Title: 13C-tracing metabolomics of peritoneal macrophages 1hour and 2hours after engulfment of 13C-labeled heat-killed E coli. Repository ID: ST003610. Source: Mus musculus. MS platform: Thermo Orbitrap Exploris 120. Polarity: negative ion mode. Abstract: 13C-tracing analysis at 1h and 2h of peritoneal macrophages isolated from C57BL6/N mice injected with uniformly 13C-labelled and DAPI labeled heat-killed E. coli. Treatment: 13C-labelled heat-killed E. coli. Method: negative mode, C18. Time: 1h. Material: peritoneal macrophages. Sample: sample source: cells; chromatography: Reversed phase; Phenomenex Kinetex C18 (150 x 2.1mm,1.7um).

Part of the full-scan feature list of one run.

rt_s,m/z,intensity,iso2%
135,393.312,3.1e5,-
135,548.425,2.2e5,-
135,527.450,2.2e5,-
135,700.486,2.1e5,-
135,348.203,2.0e5,-
135,293.178,1.8e5,-
135,378.302,1.7e5,-
135,90.946,5.8e5,-
135,539.326,4.2e5,-
135,783.501,2.1e5,-
136,83.025,6.2e5,-
136,166.994,3.4e5,-
136,340.203,1.9e5,-
136,752.558,1.6e5,-
136,392.317,7.5e5,-
136,433.167,4.9e5,-
136,96.391,4.5e5,-
136,341.270,3.9e5,-
136,748.527,3.5e5,-
136,678.451,2.0e5,-
136,341.167,1.8e5,-
136,93.021,1.8e5,-
136,863.564,1.8e5,-
136,469.282,7.1e5,-
136,221.155,4.9e5,-
136,758.498,3.8e5,-
136,855.502,3.0e5,-
136,782.497,2.9e5,-
136,705.981,2.9e5,-
136,96.503,2.4e5,-
136,758.579,2.3e5,-
136,285.244,2.1e5,-
136,735.538,1.9e5,-
137,849.538,5.9e5,-
137,737.537,5.9e5,-
137,813.547,5.2e5,-
137,585.529,4.7e5,-
137,469.292,4.5e5,-
137,816.576,4.4e5,-
137,368.219,4.3e5,-
